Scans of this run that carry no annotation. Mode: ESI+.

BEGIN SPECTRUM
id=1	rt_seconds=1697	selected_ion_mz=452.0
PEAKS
283.0 (60)
315.0 (7)
342.8 (100)
374.9 (22)
388.0 (24)
END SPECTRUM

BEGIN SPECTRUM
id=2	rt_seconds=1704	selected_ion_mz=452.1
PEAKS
283.0 (60)
314.9 (10)
342.9 (100)
375.0 (27)
388.0 (28)
END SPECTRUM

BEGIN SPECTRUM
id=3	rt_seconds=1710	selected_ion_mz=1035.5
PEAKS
915.5 (11)
923.4 (4)
975.4 (100)
1035.4 (93)
END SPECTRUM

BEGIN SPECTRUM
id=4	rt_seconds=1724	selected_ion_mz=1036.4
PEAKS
916.4 (10)
924.1 (4)
975.4 (5)
976.4 (100)
1018.6 (3)
1036.5 (89)
END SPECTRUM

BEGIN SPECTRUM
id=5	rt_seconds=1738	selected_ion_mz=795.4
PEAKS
374.9 (17)
385.0 (15)
464.7 (10)
466.1 (9)
467.0 (10)
494.8 (18)
495.4 (38)
509.9 (45)
516.9 (41)
534.5 (13)
573.1 (13)
575.6 (22)
578.9 (33)
583.2 (23)
584.1 (12)
589.6 (12)
600.0 (24)
601.2 (13)
670.1 (8)
680.9 (18)
693.1 (12)
714.2 (22)
735.4 (8)
749.3 (21)
750.3 (46)
763.3 (27)
786.4 (28)
795.3 (100)
END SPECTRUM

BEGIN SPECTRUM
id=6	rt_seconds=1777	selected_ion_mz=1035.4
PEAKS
915.5 (11)
923.4 (4)
975.4 (100)
1035.4 (99)
END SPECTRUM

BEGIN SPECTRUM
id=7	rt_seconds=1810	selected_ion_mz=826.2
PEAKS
309.7 (16)
391.6 (75)
407.9 (22)
497.0 (43)
513.9 (37)
546.9 (20)
549.3 (28)
566.9 (16)
571.0 (15)
576.7 (27)
629.4 (20)
653.0 (76)
655.5 (17)
661.8 (18)
711.5 (21)
716.6 (24)
719.4 (34)
739.1 (89)
740.1 (27)
752.3 (27)
757.2 (32)
766.2 (40)
768.2 (44)
781.2 (14)
794.1 (27)
808.2 (42)
818.6 (23)
826.2 (100)
END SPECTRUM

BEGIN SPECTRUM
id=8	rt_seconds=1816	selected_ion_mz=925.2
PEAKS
404.4 (7)
538.2 (4)
543.1 (3)
575.4 (5)
614.0 (3)
644.8 (3)
646.1 (16)
647.3 (4)
697.3 (100)
806.2 (5)
814.5 (9)
834.7 (5)
866.1 (4)
893.3 (7)
907.2 (8)
925.2 (15)
END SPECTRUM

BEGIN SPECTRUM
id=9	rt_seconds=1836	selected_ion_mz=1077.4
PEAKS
957.5 (11)
1017.4 (100)
1077.4 (56)
END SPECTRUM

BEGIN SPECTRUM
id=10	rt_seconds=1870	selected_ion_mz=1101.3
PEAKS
453.2 (3)
557.1 (3)
653.2 (6)
688.7 (2)
719.2 (6)
728.9 (4)
739.4 (4)
824.8 (4)
845.1 (3)
870.1 (6)
911.5 (12)
987.0 (1)
997.2 (6)
1041.4 (3)
1065.7 (10)
1069.8 (11)
1083.1 (2)
1101.0 (100)
1101.7 (15)
END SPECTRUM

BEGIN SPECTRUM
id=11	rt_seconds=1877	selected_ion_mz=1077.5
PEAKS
957.4 (14)
1017.4 (99)
1077.4 (100)
END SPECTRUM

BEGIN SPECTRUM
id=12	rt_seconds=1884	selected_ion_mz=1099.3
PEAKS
725.3 (82)
743.0 (53)
843.6 (12)
913.2 (69)
918.9 (14)
945.3 (26)
950.9 (15)
1007.5 (35)
1039.5 (26)
1053.5 (58)
1067.5 (100)
END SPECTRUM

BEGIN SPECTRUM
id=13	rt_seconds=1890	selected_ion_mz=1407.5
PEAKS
496.0 (12)
641.1 (6)
695.2 (8)
986.7 (14)
987.6 (11)
1018.1 (8)
1059.4 (10)
1077.0 (8)
1105.3 (31)
1164.4 (13)
1174.5 (7)
1175.7 (28)
1188.8 (5)
1216.2 (14)
1250.3 (10)
1277.4 (12)
1284.7 (30)
1289.8 (7)
1316.0 (18)
1331.4 (9)
1349.5 (19)
1358.9 (19)
1361.7 (16)
1374.1 (39)
1389.4 (19)
1397.6 (26)
1398.8 (13)
1407.8 (100)
END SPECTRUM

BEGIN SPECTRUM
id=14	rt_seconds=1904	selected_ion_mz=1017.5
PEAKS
500.9 (7)
617.3 (5)
681.9 (5)
730.0 (4)
738.4 (17)
739.3 (16)
946.5 (6)
957.4 (43)
1017.4 (100)
END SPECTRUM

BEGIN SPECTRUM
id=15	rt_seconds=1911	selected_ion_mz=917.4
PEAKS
439.1 (9)
551.3 (100)
552.1 (60)
562.5 (16)
592.8 (12)
604.9 (16)
607.1 (18)
620.7 (10)
637.3 (10)
639.0 (85)
688.2 (10)
737.3 (8)
781.0 (10)
787.2 (14)
812.5 (8)
826.3 (6)
830.4 (38)
838.4 (8)
843.4 (9)
852.4 (11)
856.4 (8)
857.8 (8)
885.0 (38)
885.7 (15)
895.3 (7)
898.6 (22)
899.3 (23)
917.8 (38)
END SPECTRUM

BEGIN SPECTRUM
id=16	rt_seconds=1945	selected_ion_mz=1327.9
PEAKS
521.0 (14)
684.0 (7)
703.1 (12)
879.4 (6)
937.6 (9)
992.9 (10)
1006.5 (6)
1014.1 (8)
1049.0 (15)
1146.4 (15)
1160.4 (16)
1197.4 (15)
1214.7 (16)
1221.6 (5)
1242.0 (12)
1247.2 (3)
1292.4 (14)
1295.7 (15)
1309.6 (4)
1319.0 (7)
1327.6 (100)
END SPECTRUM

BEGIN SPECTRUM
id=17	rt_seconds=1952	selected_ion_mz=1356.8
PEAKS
526.9 (41)
930.2 (79)
994.2 (39)
1026.3 (62)
1046.5 (21)
1134.4 (9)
1185.1 (100)
1202.9 (14)
1220.4 (35)
1253.5 (52)
1257.6 (18)
1298.8 (11)
1341.6 (14)
1356.8 (79)
END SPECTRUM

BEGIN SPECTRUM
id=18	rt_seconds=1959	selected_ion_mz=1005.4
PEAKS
626.9 (18)
832.9 (7)
913.2 (20)
927.2 (8)
945.2 (56)
973.2 (26)
973.9 (3)
987.2 (3)
1005.1 (100)
END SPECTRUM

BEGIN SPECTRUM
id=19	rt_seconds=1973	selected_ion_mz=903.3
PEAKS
262.5 (5)
537.2 (35)
565.2 (9)
575.5 (3)
580.5 (11)
581.2 (3)
585.8 (13)
591.5 (8)
592.4 (12)
606.9 (9)
622.9 (5)
624.2 (29)
625.0 (100)
625.9 (10)
747.1 (4)
840.3 (9)
841.4 (7)
843.6 (8)
857.2 (11)
866.3 (6)
870.2 (24)
871.0 (9)
884.4 (31)
885.3 (21)
886.7 (5)
887.9 (5)
903.4 (37)
END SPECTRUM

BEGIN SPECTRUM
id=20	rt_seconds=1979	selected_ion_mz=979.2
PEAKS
319.8 (4)
581.5 (14)
613.3 (8)
672.0 (6)
701.1 (27)
705.3 (8)
779.2 (7)
782.4 (4)
919.3 (11)
929.1 (5)
947.2 (3)
978.9 (100)
END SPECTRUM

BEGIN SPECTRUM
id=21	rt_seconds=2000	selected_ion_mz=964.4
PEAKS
313.1 (16)
504.4 (9)
565.3 (12)
565.9 (11)
602.9 (15)
625.4 (13)
665.8 (11)
684.3 (11)
685.1 (53)
687.1 (19)
745.9 (26)
768.8 (9)
788.1 (10)
838.3 (19)
859.3 (10)
876.3 (14)
895.3 (21)
902.3 (15)
904.4 (23)
906.0 (12)
917.3 (15)
918.1 (18)
927.5 (21)
931.3 (28)
932.3 (16)
935.5 (15)
946.8 (10)
964.4 (100)
END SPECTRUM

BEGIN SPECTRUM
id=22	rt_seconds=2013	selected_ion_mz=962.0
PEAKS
310.9 (16)
348.4 (18)
543.1 (28)
576.2 (10)
579.2 (15)
615.3 (14)
650.4 (42)
683.2 (20)
684.2 (23)
688.1 (27)
732.0 (12)
804.5 (16)
810.2 (12)
847.7 (59)
869.5 (10)
876.2 (17)
887.5 (21)
897.1 (33)
901.8 (33)
903.7 (25)
912.1 (21)
914.9 (21)
917.5 (17)
923.0 (15)
929.4 (32)
936.2 (35)
944.0 (42)
962.4 (100)
END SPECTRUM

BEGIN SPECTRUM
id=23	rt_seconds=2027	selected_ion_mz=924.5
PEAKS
557.2 (15)
558.8 (14)
609.8 (12)
612.9 (51)
614.2 (28)
629.2 (19)
639.8 (13)
645.5 (68)
646.4 (100)
647.0 (19)
650.8 (12)
668.1 (20)
670.2 (16)
725.0 (11)
759.1 (22)
774.0 (15)
799.3 (20)
814.0 (10)
831.7 (27)
852.9 (29)
880.9 (40)
888.4 (14)
891.0 (25)
896.2 (63)
897.4 (19)
906.1 (35)
910.0 (13)
924.7 (34)
END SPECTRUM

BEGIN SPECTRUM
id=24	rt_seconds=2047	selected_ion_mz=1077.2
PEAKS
799.0 (9)
897.5 (6)
907.1 (5)
957.6 (39)
1017.5 (66)
1045.0 (3)
1059.4 (19)
1077.6 (100)
END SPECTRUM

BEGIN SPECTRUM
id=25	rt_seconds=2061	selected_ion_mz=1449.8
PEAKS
660.5 (3)
743.9 (9)
802.5 (6)
849.3 (1)
871.3 (5)
911.4 (6)
913.4 (2)
973.2 (4)
1087.9 (1)
1092.3 (9)
1128.7 (5)
1133.4 (3)
1137.5 (12)
1154.7 (3)
1191.8 (2)
1214.7 (2)
1333.2 (9)
1358.0 (2)
1369.7 (6)
1381.6 (4)
1388.6 (7)
1389.4 (6)
1394.7 (9)
1404.5 (6)
1406.3 (4)
1411.4 (1)
1431.3 (9)
1449.7 (100)
END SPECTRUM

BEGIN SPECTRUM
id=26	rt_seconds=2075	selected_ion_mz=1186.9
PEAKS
642.9 (6)
824.9 (15)
908.0 (4)
908.6 (8)
911.2 (5)
997.3 (24)
1023.0 (4)
1059.1 (3)
1061.9 (5)
1186.6 (100)
END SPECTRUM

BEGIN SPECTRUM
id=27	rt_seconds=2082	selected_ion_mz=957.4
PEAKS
571.3 (3)
572.3 (3)
636.3 (4)
644.1 (6)
647.0 (10)
648.2 (5)
678.2 (5)
679.0 (100)
680.0 (12)
713.2 (7)
717.7 (7)
788.1 (4)
957.6 (13)
END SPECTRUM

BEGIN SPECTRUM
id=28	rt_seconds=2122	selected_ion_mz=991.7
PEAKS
712.9 (14)
751.1 (12)
833.1 (7)
931.6 (13)
973.5 (5)
991.5 (100)
END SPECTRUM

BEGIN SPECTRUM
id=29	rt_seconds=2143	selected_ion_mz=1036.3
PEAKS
924.5 (5)
976.2 (25)
1006.6 (16)
1008.0 (4)
1036.0 (100)
END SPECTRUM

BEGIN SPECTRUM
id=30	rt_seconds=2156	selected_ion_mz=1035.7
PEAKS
914.7 (3)
915.4 (5)
953.8 (7)
975.4 (24)
1017.5 (3)
1035.4 (100)
END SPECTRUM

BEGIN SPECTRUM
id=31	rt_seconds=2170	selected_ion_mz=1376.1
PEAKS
851.6 (8)
903.2 (4)
1016.8 (4)
1034.7 (8)
1059.5 (5)
1156.5 (5)
1190.7 (7)
1194.4 (5)
1201.9 (5)
1295.7 (8)
1311.3 (4)
1317.5 (2)
1339.1 (6)
1357.5 (2)
1371.3 (16)
1375.8 (100)
END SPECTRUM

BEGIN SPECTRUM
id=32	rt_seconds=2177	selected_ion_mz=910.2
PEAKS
422.8 (18)
521.7 (18)
538.9 (6)
542.9 (7)
552.1 (5)
555.4 (18)
569.3 (8)
570.1 (12)
588.2 (6)
603.7 (18)
614.6 (10)
631.0 (100)
632.0 (17)
639.1 (5)
640.3 (13)
667.3 (30)
712.9 (11)
740.3 (12)
742.5 (6)
769.4 (7)
773.1 (8)
831.0 (11)
849.2 (17)
877.5 (5)
878.3 (5)
879.1 (27)
891.5 (7)
910.6 (100)
END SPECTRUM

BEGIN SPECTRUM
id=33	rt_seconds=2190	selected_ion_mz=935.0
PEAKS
446.4 (8)
504.1 (7)
567.0 (7)
590.1 (5)
590.7 (7)
595.2 (7)
609.3 (4)
625.0 (100)
652.7 (13)
655.2 (59)
656.1 (12)
656.9 (84)
706.2 (5)
735.1 (10)
769.0 (6)
803.1 (6)
848.4 (8)
855.5 (12)
863.9 (9)
874.5 (15)
875.5 (59)
876.2 (32)
892.7 (6)
893.5 (9)
902.4 (28)
903.2 (65)
933.5 (63)
935.4 (25)
END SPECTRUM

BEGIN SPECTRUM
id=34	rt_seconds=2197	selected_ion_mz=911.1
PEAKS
354.9 (9)
538.3 (21)
556.1 (73)
567.1 (27)
570.0 (11)
587.3 (12)
600.1 (4)
611.1 (12)
618.2 (43)
625.3 (10)
630.8 (27)
632.1 (100)
633.1 (13)
638.9 (12)
639.9 (4)
711.3 (23)
759.2 (19)
767.2 (35)
806.5 (15)
825.1 (17)
843.6 (16)
865.1 (5)
878.1 (17)
891.4 (10)
892.6 (23)
911.3 (79)
END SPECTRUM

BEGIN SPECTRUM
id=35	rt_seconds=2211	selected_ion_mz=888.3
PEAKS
339.3 (7)
485.2 (4)
528.1 (4)
534.2 (11)
547.3 (6)
579.1 (6)
586.7 (12)
591.1 (71)
592.1 (15)
593.0 (6)
607.0 (6)
607.8 (11)
609.1 (100)
610.3 (36)
659.4 (7)
772.0 (21)
809.3 (5)
823.3 (22)
829.7 (9)
841.1 (8)
857.0 (5)
869.3 (81)
870.3 (38)
END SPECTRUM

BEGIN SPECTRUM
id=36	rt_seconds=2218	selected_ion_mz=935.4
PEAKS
505.4 (7)
550.3 (12)
553.1 (3)
554.3 (5)
580.2 (6)
581.4 (8)
588.9 (7)
597.2 (3)
599.1 (7)
622.0 (14)
625.1 (56)
639.1 (6)
655.1 (16)
656.0 (16)
657.0 (100)
744.5 (4)
849.2 (13)
870.1 (5)
875.5 (38)
877.5 (3)
902.1 (11)
903.3 (49)
917.2 (8)
935.0 (11)
END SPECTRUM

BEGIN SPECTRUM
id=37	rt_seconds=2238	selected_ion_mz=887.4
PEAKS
410.3 (4)
484.5 (7)
503.1 (7)
524.0 (10)
564.2 (5)
577.2 (5)
591.0 (100)
592.9 (5)
602.2 (6)
606.9 (15)
608.2 (9)
609.1 (63)
647.6 (4)
680.0 (5)
808.1 (5)
827.2 (8)
836.9 (3)
855.6 (3)
868.3 (5)
869.2 (71)
887.5 (11)
END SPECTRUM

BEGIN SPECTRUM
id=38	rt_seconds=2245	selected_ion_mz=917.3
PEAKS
457.0 (4)
473.1 (5)
502.0 (3)
505.4 (6)
551.3 (53)
552.1 (9)
563.0 (3)
564.1 (6)
592.2 (6)
604.3 (8)
622.9 (10)
637.9 (7)
639.1 (100)
640.4 (7)
677.0 (6)
685.1 (4)
699.0 (4)
797.6 (3)
830.3 (3)
854.0 (4)
857.5 (5)
858.4 (10)
867.0 (4)
875.3 (3)
885.3 (38)
891.4 (5)
899.4 (16)
917.6 (23)
END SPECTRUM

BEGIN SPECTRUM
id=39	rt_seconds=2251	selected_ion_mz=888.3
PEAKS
521.2 (3)
531.3 (10)
532.2 (4)
575.0 (4)
591.1 (100)
592.0 (25)
593.6 (5)
608.1 (5)
609.1 (65)
610.1 (17)
869.2 (56)
870.2 (27)
END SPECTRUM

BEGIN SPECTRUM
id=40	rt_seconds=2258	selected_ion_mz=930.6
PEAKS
428.6 (12)
502.0 (15)
565.2 (100)
580.8 (27)
591.8 (5)
595.0 (13)
596.5 (12)
601.3 (4)
606.2 (19)
632.4 (4)
635.0 (6)
650.1 (20)
651.2 (12)
652.1 (25)
653.1 (52)
653.9 (12)
716.9 (14)
760.1 (12)
825.0 (7)
843.5 (6)
844.6 (10)
871.4 (7)
879.2 (10)
885.3 (8)
886.4 (5)
903.2 (11)
913.4 (7)
930.5 (54)
END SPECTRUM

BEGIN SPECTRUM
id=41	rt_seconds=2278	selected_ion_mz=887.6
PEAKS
521.2 (10)
537.1 (3)
550.0 (3)
559.3 (3)
591.1 (100)
592.2 (7)
606.8 (6)
608.4 (3)
609.1 (66)
610.0 (12)
869.2 (30)
869.8 (7)
887.6 (15)
END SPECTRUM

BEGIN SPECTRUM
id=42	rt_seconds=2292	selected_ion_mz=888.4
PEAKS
564.1 (4)
591.1 (100)
592.0 (50)
608.1 (5)
609.1 (67)
610.2 (29)
790.3 (7)
800.0 (7)
828.6 (4)
862.4 (12)
869.2 (91)
870.2 (38)
871.1 (6)
888.8 (21)
END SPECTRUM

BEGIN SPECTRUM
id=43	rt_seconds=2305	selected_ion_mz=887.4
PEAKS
513.3 (3)
522.1 (5)
531.1 (4)
591.0 (100)
607.0 (4)
609.1 (70)
610.2 (6)
702.9 (4)
811.4 (3)
855.2 (3)
869.2 (51)
887.3 (8)
END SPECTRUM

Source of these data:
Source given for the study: six distinct collections of cyanobacteria
Instrument: LCQ Classic
Preparation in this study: Cyanobacterial extracts fractionated into nine fractions by polarity; LC-MS/MS on an LCQ Classic.
Fraction: G
Project: Molecular networking as a dereplication strategy-Figure 3
Accession: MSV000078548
